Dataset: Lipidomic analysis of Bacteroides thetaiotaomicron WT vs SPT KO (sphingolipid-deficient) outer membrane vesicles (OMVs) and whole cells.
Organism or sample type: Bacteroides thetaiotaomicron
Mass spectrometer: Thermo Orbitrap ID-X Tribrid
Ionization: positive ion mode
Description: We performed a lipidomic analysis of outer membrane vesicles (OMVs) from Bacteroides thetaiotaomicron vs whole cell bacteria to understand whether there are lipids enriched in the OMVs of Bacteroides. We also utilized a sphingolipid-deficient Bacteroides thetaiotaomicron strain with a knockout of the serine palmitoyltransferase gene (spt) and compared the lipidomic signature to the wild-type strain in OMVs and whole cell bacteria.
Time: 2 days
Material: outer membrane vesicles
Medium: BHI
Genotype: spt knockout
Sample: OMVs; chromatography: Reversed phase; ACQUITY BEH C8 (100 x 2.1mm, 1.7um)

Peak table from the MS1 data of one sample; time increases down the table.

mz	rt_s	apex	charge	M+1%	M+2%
859.454	339	5.0e4	1	64	-
380.172	339	4.9e4	-	-	-
993.551	339	3.0e5	1	52	-
506.339	339	1.9e5	1	32	-
1423.878	339	1.6e5	1	92	-
251.047	339	1.1e5	-	-	-
543.127	339	8.3e4	-	-	-
1015.533	339	7.3e4	-	-	-
554.463	339	6.0e4	-	-	-
535.235	339	5.8e4	-	-	-
853.437	339	5.7e4	1	54	-
307.109	339	5.3e4	-	-	-
595.247	339	5.2e4	1	45	-
1029.623	340	1.2e5	1	51	-
581.232	340	1.2e5	1	34	-
573.265	340	1.0e5	1	30	-
521.171	340	9.2e4	1	22	-
577.297	340	8.0e4	-	-	-
328.321	340	1.0e5	1	24	-
404.301	340	7.6e4	-	-	-
510.437	340	6.1e4	-	-	-
649.219	340	4.7e4	-	-	-
409.256	341	1.5e5	1	22	-
611.114	341	8.0e4	1	29	-
369.348	341	9.7e4	1	27	-
362.303	342	2.6e5	1	20	-
244.191	342	1.7e5	1	12	-
444.380	342	1.6e5	1	28	-
793.628	342	1.5e5	1	50	12
636.981	342	1.3e5	2	45	-
242.211	342	1.3e5	1	20	-
243.195	342	9.9e4	1	22	21
259.190	342	6.0e4	-	-	-
771.646	342	5.6e4	1	39	-
740.552	342	5.6e4	1	48	-
211.169	342	5.2e4	-	-	-
250.178	342	3.3e5	1	14	-
266.173	342	2.2e5	1	12	-
424.283	342	1.6e5	1	19	-
696.526	342	8.0e4	1	41	-
221.175	342	5.6e4	-	-	-
652.500	343	9.2e4	1	36	-
636.479	343	2.0e5	1	30	-
608.474	343	7.9e4	1	38	-
306.277	344	9.9e4	1	22	-
672.490	344	5.3e4	-	-	-
564.447	344	4.8e4	1	47	-
406.329	344	1.4e5	1	26	-
338.342	344	1.1e5	1	25	-
425.324	344	1.0e5	1	30	-
356.293	344	5.7e4	-	-	-
334.310	345	4.8e4	-	-	-
297.082	345	5.4e4	-	-	-
755.532	346	5.5e4	2	80	-
297.046	346	5.1e4	-	-	-
733.519	347	9.5e4	2	86	-
711.506	347	1.3e5	2	83	-
689.492	347	1.9e5	2	63	-
458.420	347	4.7e4	-	-	-
381.298	348	1.6e5	1	19	-
474.884	348	8.2e4	-	-	-
667.479	348	2.3e5	2	76	-
425.215	348	6.5e4	1	26	-
645.466	349	2.7e5	2	75	-
623.453	349	3.0e5	2	64	-
962.735	349	5.9e4	1	55	-
442.868	350	6.5e4	-	-	-
484.856	350	5.3e4	-	-	-
518.854	350	4.7e4	-	-	-
601.440	350	3.1e5	2	73	-
579.427	350	2.8e5	2	67	-
309.279	351	6.7e4	1	21	-
557.414	352	2.7e5	2	61	-
1052.767	352	5.4e4	1	54	-
504.838	352	4.8e4	-	-	-
1096.793	352	4.8e4	1	55	-
535.401	352	2.4e5	2	63	-
371.101	352	8.4e4	1	27	-
488.899	352	6.4e4	-	-	-
478.839	352	5.1e4	-	-	-
513.387	352	1.6e5	2	59	-
554.176	352	6.6e4	1	50	-
1008.741	352	6.3e4	1	53	-
491.374	353	1.5e5	2	50	-
964.714	353	6.1e4	1	73	-
469.361	354	7.2e4	2	53	-
920.688	354	7.0e4	1	52	-
665.500	354	1.8e5	2	75	-
397.272	354	9.0e4	1	20	-
739.606	354	5.2e4	-	-	-
341.305	355	2.9e5	1	25	-
359.316	355	2.2e5	1	19	-
535.187	355	7.8e4	1	29	-
876.662	355	7.8e4	1	56	-
693.117	355	6.2e4	-	-	-
447.348	355	4.8e4	2	44	-
445.185	355	2.3e5	1	21	-
521.171	355	2.2e5	1	19	-
341.236	355	2.2e5	1	20	-
459.201	355	1.9e5	1	23	-
453.184	355	1.9e5	1	19	-
507.155	355	1.5e5	1	19	-
601.448	355	1.2e5	1	32	-
563.159	355	1.2e5	1	22	-
513.172	355	1.1e5	1	19	-
663.418	355	9.5e4	1	44	-
527.188	355	9.0e4	1	25	-
611.114	355	7.7e4	1	22	-
745.422	355	7.3e4	1	43	-
543.127	355	6.7e4	1	21	-
639.145	355	5.4e4	1	26	-
773.394	355	5.4e4	1	39	-
737.423	355	5.3e4	1	33	-
467.200	355	5.2e4	-	-	-
315.227	355	4.8e4	-	-	-
481.156	355	4.8e4	-	-	-
491.292	356	2.5e5	1	35	-
391.213	356	2.4e5	1	21	-
439.168	356	1.8e5	1	22	-
369.231	356	1.8e5	1	23	-
327.221	356	1.2e5	1	18	-
579.466	356	1.2e5	1	42	-
368.247	356	1.1e5	1	20	-
549.144	356	9.8e4	1	25	-
669.436	356	9.7e4	1	47	-
832.636	356	9.7e4	1	43	13
625.130	356	8.9e4	1	24	-
731.406	356	8.4e4	1	40	-
355.216	356	6.7e4	1	20	-
683.451	356	6.2e4	-	-	-
513.274	356	5.6e4	-	-	-
589.159	356	5.2e4	-	-	-
788.610	356	1.0e5	1	41	-
557.142	356	7.6e4	1	23	-
343.210	356	1.4e5	-	-	-
631.147	356	5.1e4	-	-	-
707.133	356	5.0e4	-	-	-
744.583	357	1.1e5	1	40	-
454.867	358	1.5e5	-	-	-
700.557	358	1.0e5	1	49	-
295.173	358	4.7e4	-	-	-
656.531	359	9.3e4	1	56	-
612.505	360	8.8e4	1	32	-
654.368	360	4.8e4	-	-	-
351.287	360	1.7e5	1	23	-
568.478	360	8.5e4	1	27	-
594.413	361	9.7e4	1	31	-
524.452	361	7.2e4	1	21	-
371.292	362	1.9e5	1	23	-
403.213	362	4.8e4	-	-	-
450.873	363	1.0e5	-	-	-
519.405	363	8.3e4	2	70	-
1020.777	363	6.7e4	1	55	-
408.381	364	9.5e4	1	24	-
536.854	364	5.3e4	-	-	-
386.399	365	7.3e4	1	22	-
429.240	366	9.7e4	1	30	-
279.159	366	8.7e4	-	-	-
409.293	366	1.0e5	1	25	-
319.300	366	1.6e5	1	20	-
694.521	366	1.4e5	2	79	-
399.230	367	2.2e5	1	24	-
377.248	367	8.8e4	-	-	-
643.489	368	5.4e4	1	48	-
479.211	369	6.1e4	-	-	-
324.952	369	5.6e4	-	-	-
428.911	369	5.1e4	-	-	-
248.966	370	5.2e4	-	-	-
484.856	370	6.7e4	-	-	-
442.868	371	7.8e4	-	-	-
470.840	371	5.8e4	-	-	-
371.316	371	2.9e5	1	23	-
761.485	372	1.5e5	1	49	14
766.441	372	1.2e5	1	54	22
782.415	372	4.9e4	1	45	-
695.359	372	9.6e4	1	40	-
351.287	372	7.8e4	1	21	-
675.261	372	5.0e4	1	41	-
478.368	374	2.5e5	1	31	5
483.324	374	8.7e4	1	36	-
478.839	374	5.6e4	-	-	-
428.852	375	6.7e4	-	-	-
548.928	376	8.3e4	2	33	-
1078.819	376	6.5e4	1	62	-
456.299	376	5.1e4	-	-	-
436.851	377	4.9e4	-	-	-
548.427	378	1.2e5	-	-	-
427.282	379	2.4e5	1	28	-
452.870	379	1.8e5	-	-	-
723.542	380	1.2e5	2	77	-
521.171	380	1.2e5	1	31	-
405.300	380	1.2e5	1	33	-
563.159	380	1.1e5	1	20	-
697.467	380	8.0e4	-	-	-
707.133	380	7.2e4	1	31	-
571.158	380	6.9e4	1	25	-
563.323	380	6.2e4	1	26	-
369.231	380	5.6e4	-	-	-
405.229	381	2.5e5	1	20	-
467.199	381	1.8e5	1	26	-
535.187	381	1.8e5	1	30	-
473.216	381	1.7e5	1	24	-
355.252	381	1.7e5	1	19	-
453.184	381	1.6e5	1	25	-
383.247	381	1.4e5	1	21	-
629.479	381	1.1e5	1	44	-
639.146	381	9.8e4	1	28	-
607.498	381	9.8e4	1	42	-
577.175	381	9.3e4	1	27	-
382.263	381	9.1e4	1	20	-
527.188	381	9.1e4	1	23	-
341.236	381	9.0e4	1	24	-
691.450	381	8.8e4	-	-	-
541.204	381	8.1e4	1	25	-
549.203	381	7.5e4	1	28	-
495.172	381	6.7e4	-	-	-
773.453	381	6.6e4	1	38	-
759.437	381	6.1e4	1	48	-
645.163	381	5.7e4	-	-	-
653.161	381	5.3e4	-	-	-
459.201	381	2.2e5	1	20	-
437.287	381	1.7e5	1	22	-
745.490	381	1.2e5	1	48	-
432.332	381	1.1e5	1	22	-
750.445	381	9.0e4	1	45	-
625.130	381	5.8e4	1	37	-
557.142	381	5.3e4	-	-	-
801.425	381	4.8e4	-	-	-
456.864	382	7.0e4	-	-	-
657.505	382	6.5e4	1	62	-
422.397	383	5.5e4	1	26	-
400.415	383	4.8e4	1	33	-
769.547	384	5.9e4	2	80	-
747.534	385	8.9e4	2	68	-
725.521	385	1.1e5	2	89	-
316.953	385	5.3e4	-	-	-
312.326	386	3.1e5	1	21	-
334.308	386	9.2e4	1	22	-
703.508	386	1.7e5	2	60	-
558.367	386	5.2e4	-	-	-
681.495	387	2.0e5	2	76	-
659.482	387	2.3e5	2	89	-
678.471	388	2.1e5	1	40	11
431.244	388	1.6e5	1	21	-
637.469	388	2.8e5	2	69	-
615.456	389	2.8e5	2	78	-
439.282	389	1.3e5	1	30	-
488.899	389	7.9e4	-	-	-
355.070	389	4.7e4	-	-	-
593.442	390	2.9e5	2	69	-
577.447	390	1.4e5	2	84	-
425.410	390	1.1e5	1	32	-
838.498	390	1.2e5	1	79	26
417.300	390	5.5e4	-	-	-
1136.861	390	5.1e4	1	62	-
571.429	391	2.7e5	2	66	-
1080.798	391	5.4e4	1	62	-
549.416	392	2.5e5	2	63	-
753.065	392	7.8e4	-	-	-
527.403	392	2.2e5	2	57	-
1036.772	392	7.2e4	1	70	-
752.563	393	1.1e5	-	-	-
905.805	393	7.3e4	-	-	-
496.898	393	5.5e4	-	-	-
377.302	393	2.1e5	1	13	-
505.390	393	2.0e5	2	67	-
414.895	393	1.5e5	-	-	-
474.884	393	1.1e5	-	-	-
428.852	393	9.6e4	-	-	-
420.912	393	9.2e4	-	-	-
564.827	393	5.0e4	-	-	-
494.866	393	4.8e4	-	-	-
612.840	393	4.8e4	-	-	-
542.871	393	4.7e4	-	-	-
714.637	393	4.6e4	-	-	-
468.867	394	2.0e5	-	-	-
482.883	394	1.5e5	-	-	-
406.896	394	1.4e5	-	-	-
422.294	394	1.4e5	1	35	-
282.279	394	1.3e5	-	-	-
436.310	394	1.3e5	1	22	-
268.264	394	1.2e5	-	-	-
254.248	394	1.1e5	-	-	-
948.720	394	9.6e4	1	66	-
485.857	394	8.4e4	-	-	-
992.746	394	8.2e4	1	56	-
296.295	394	8.0e4	-	-	-
240.232	394	7.1e4	-	-	-
446.911	394	6.9e4	-	-	-
504.298	394	5.8e4	-	-	-
518.854	394	5.6e4	-	-	-
640.813	394	5.5e4	-	-	-
558.269	394	5.2e4	-	-	-
510.855	394	5.1e4	-	-	-
464.823	394	5.0e4	-	-	-
226.217	394	4.9e4	-	-	-
400.879	394	2.2e5	-	-	-
507.345	394	2.1e5	1	44	-
483.377	394	1.3e5	2	52	-
701.619	394	1.1e5	1	46	-
484.856	394	7.6e4	-	-	-
490.282	394	7.2e4	-	-	-
470.840	394	6.3e4	-	-	-
753.566	394	5.2e4	-	-	-
467.352	394	5.7e4	-	-	-
256.965	394	5.1e4	-	-	-
492.855	394	4.7e4	-	-	-
904.693	395	1.0e5	1	46	-
461.364	395	6.2e4	2	53	-
441.279	396	5.9e4	-	-	-
860.667	396	1.0e5	1	44	-
720.412	396	4.9e4	-	-	-
712.414	397	1.8e5	1	37	-
706.397	397	1.4e5	1	35	-
680.486	397	1.1e5	-	-	-
729.404	397	9.1e4	1	50	-
774.384	397	7.0e4	1	50	-
330.699	397	6.3e4	2	35	-
816.641	397	1.1e5	1	55	-
382.679	397	4.8e4	-	-	-
689.486	397	4.7e4	-	-	-
772.615	398	1.1e5	1	38	-
475.270	398	4.9e4	-	-	-
728.589	399	1.1e5	1	59	-
419.332	399	5.7e4	-	-	-
838.498	399	5.6e4	1	36	-
684.562	400	1.0e5	1	39	-
441.283	400	8.5e4	-	-	-
419.332	400	7.3e4	-	-	-
628.195	401	1.3e5	1	57	23
640.536	401	7.6e4	1	47	-
503.268	401	5.8e4	1	34	-
436.413	401	8.8e4	1	26	-
414.431	402	1.0e5	1	27	-
596.510	402	8.0e4	1	36	-
378.924	402	7.5e4	-	-	-
781.584	402	7.3e4	2	78	-
607.472	402	5.0e4	-	-	-
606.468	402	1.5e5	2	76	-
692.486	402	7.3e4	-	-	-
467.410	402	6.3e4	1	39	-
671.521	403	1.3e5	1	37	-
450.358	403	6.2e4	-	-	-
550.870	403	5.8e4	-	-	-
552.483	403	5.3e4	1	38	-
275.164	403	3.3e5	1	18	-
477.369	403	3.2e5	1	27	-
875.580	403	8.0e4	1	58	-
508.457	404	4.7e4	-	-	-
621.311	405	3.2e5	1	37	-
638.337	405	2.1e5	1	37	-
1061.601	405	9.1e4	1	90	27
422.325	405	5.7e4	-	-	-
643.293	405	2.1e5	1	36	-
544.853	405	5.0e4	-	-	-
507.345	405	7.1e4	1	33	-
302.938	406	1.2e5	-	-	-
654.416	406	1.0e5	1	33	-
419.299	406	5.5e4	-	-	-
419.332	407	6.3e4	-	-	-
560.504	407	6.3e4	1	42	-
489.313	410	2.1e5	1	32	-
474.347	410	4.8e4	-	-	-
441.317	411	5.7e4	1	29	-
616.395	413	4.8e4	-	-	-
694.502	413	1.5e5	1	35	11
635.991	413	1.1e5	-	-	-
352.357	413	4.9e4	-	-	-
546.826	413	4.9e4	-	-	-
635.489	415	1.4e5	-	-	-
552.843	415	5.4e4	-	-	-
785.482	415	4.9e4	1	37	-
887.638	415	9.2e4	1	63	20
491.385	415	5.3e4	-	-	-
471.287	416	1.1e5	-	-	-
685.536	417	9.8e4	1	49	-
741.455	417	2.8e5	1	45	11
763.437	417	1.2e5	1	43	-
758.482	417	3.0e5	1	38	10
847.390	417	5.8e4	1	36	-
576.324	417	5.6e4	-	-	-
779.402	418	1.3e5	1	39	-
551.515	418	4.7e4	1	38	-
616.479	419	5.9e4	1	42	-
666.434	421	5.3e4	1	36	-
838.498	422	1.5e5	1	50	19
833.543	422	1.1e5	1	50	-
577.444	423	9.5e4	1	33	-
521.258	424	7.5e4	-	-	-
1240.812	424	5.9e4	1	71	-
838.477	424	1.9e5	1	50	16
453.442	424	2.7e5	1	29	-
475.424	424	5.0e4	-	-	-
352.925	425	1.1e5	-	-	-
664.510	425	1.1e5	1	40	-
665.012	426	9.0e4	2	47	-
921.610	427	9.7e4	1	68	-
780.648	427	6.8e4	1	45	-
499.349	428	6.9e4	-	-	-
708.518	430	8.5e4	1	38	-
